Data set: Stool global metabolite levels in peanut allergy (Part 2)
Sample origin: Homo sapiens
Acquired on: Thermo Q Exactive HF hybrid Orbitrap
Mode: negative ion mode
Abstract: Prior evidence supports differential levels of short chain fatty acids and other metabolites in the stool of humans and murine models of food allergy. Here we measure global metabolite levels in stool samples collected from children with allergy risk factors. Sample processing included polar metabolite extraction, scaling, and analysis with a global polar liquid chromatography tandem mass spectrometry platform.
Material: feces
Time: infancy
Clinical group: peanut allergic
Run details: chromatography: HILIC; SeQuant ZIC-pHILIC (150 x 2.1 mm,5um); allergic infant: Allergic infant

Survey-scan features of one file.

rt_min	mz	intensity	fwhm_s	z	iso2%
9.78	439.1085	6.1e4	11	-	-
9.78	233.1543	5.6e4	27	-	-
9.78	195.0504	5.3e4	14	-	-
9.81	115.0755	1.4e5	21	-	-
9.81	255.2328	1.3e5	184	-	-
9.81	131.0704	1.2e5	18	-	-
9.81	176.9986	1.2e5	14	-	-
9.81	158.0448	1.1e5	7	-	-
9.81	178.0537	1.0e5	14	-	-
9.81	292.1037	7.9e4	17	-	-
9.81	97.0282	6.1e4	16	-	-
9.81	141.0186	5.8e4	15	-	-
9.84	164.5375	3.0e5	10	-	-
9.84	191.1027	2.8e5	19	-	-
9.84	75.0075	1.9e5	13	-	-
9.84	331.1957	1.6e5	15	-	-
9.84	387.1145	1.2e5	26	-	-
9.84	92.0204	7.1e4	29	-	-
9.84	260.0774	6.7e4	7	-	-
9.87	365.0897	2.3e5	15	-	-
9.87	165.0179	2.1e5	7	-	-
9.87	165.0616	1.7e5	16	-	-
9.87	249.0614	1.2e5	58	-	-
9.87	171.1385	1.2e5	44	-	-
9.87	234.1689	1.2e5	24	-	-
9.87	100.0394	1.1e5	15	-	-
9.87	237.0401	1.1e5	12	-	-
9.87	111.0190	1.1e5	24	-	-
9.87	165.0061	9.5e4	24	-	-
9.87	135.0654	8.5e4	7	-	-
9.89	191.0075	2.9e5	11	-	-
9.89	373.0443	2.7e5	15	-	-
9.89	220.1783	1.6e5	45	-	-
9.89	165.5042	1.4e5	10	-	-
9.89	166.0807	1.3e5	18	-	-
9.89	164.5773	1.3e5	12	-	-
9.89	253.0564	7.5e4	13	-	-
9.92	164.5380	2.6e5	7	-	-
9.92	367.1244	2.4e5	25	-	-
9.92	164.9633	2.2e5	15	-	-
9.92	165.0142	1.6e5	16	-	-
9.92	165.0664	1.3e5	13	-	-
9.92	121.0497	1.1e5	13	-	-
9.92	165.0121	9.3e4	10	-	-
9.92	164.9575	6.0e4	13	-	-
9.92	158.0456	4.8e4	18	-	-
9.92	107.8803	4.7e4	18	-	-
9.92	220.9974	4.5e4	18	-	-
9.95	165.5439	2.9e5	20	-	-
9.95	297.1189	2.5e5	16	-	-
9.95	75.0076	1.6e5	8	-	-
9.95	168.0470	1.5e5	18	-	-
9.95	164.0382	1.5e5	10	-	-
9.95	233.0666	1.2e5	11	-	-
9.95	184.4857	9.0e4	10	-	-
9.95	447.1140	8.9e4	10	-	-
9.95	357.0825	7.8e4	10	-	-
9.95	159.0702	7.2e4	11	-	-
9.95	77.9457	5.1e4	10	-	-
9.95	107.8820	5.0e4	12	-	-
9.95	77.9442	4.9e4	15	-	-
9.95	121.7899	4.3e4	13	-	-
9.98	358.1067	2.1e5	13	-	-
9.98	157.1228	2.0e5	184	-	-
9.98	165.1158	1.6e5	18	-	-
9.98	165.0717	1.2e5	13	-	-
9.98	85.0282	1.1e5	14	-	-
9.98	111.0077	1.0e5	17	-	-
9.98	201.0397	9.4e4	11	-	-
9.98	95.9790	8.8e4	11	-	-
9.98	456.1352	8.3e4	8	-	-
9.98	222.0977	7.4e4	15	-	-
9.98	174.9855	7.1e4	11	-	-
10.00	167.0340	2.5e5	17	-	-
10.00	305.6244	2.4e5	10	-	-
10.00	144.1023	2.2e5	14	-	-
10.00	203.0790	9.8e4	17	3	-
10.00	383.1194	9.5e4	13	-	-
10.00	140.0287	7.9e4	8	-	-
10.00	174.0403	6.2e4	8	-	-
10.00	341.0785	6.1e4	18	-	-
10.00	368.1273	5.9e4	11	-	-
10.00	176.0708	5.6e4	5	-	-
10.03	164.0384	2.1e5	9	-	-
10.03	121.0286	1.8e5	15	-	-
10.03	173.0925	1.8e5	14	-	-
10.03	87.0077	9.9e4	16	-	-
10.03	216.0985	8.9e4	13	-	-
10.03	171.0654	8.5e4	17	-	-
10.03	101.0597	8.2e4	17	-	-
10.05	154.9980	2.0e5	12	-	-
10.05	273.1093	1.7e5	14	-	-
10.05	304.0672	1.3e5	13	-	-
10.05	117.0547	6.2e4	8	-	-
10.05	246.0616	5.7e4	17	-	-
10.05	323.0794	4.3e4	5	-	-
10.08	123.9012	1.1e5	11	-	-
10.08	327.1297	7.5e4	18	-	-
10.08	178.0436	7.3e4	10	-	-
10.08	89.0384	5.8e4	17	-	-
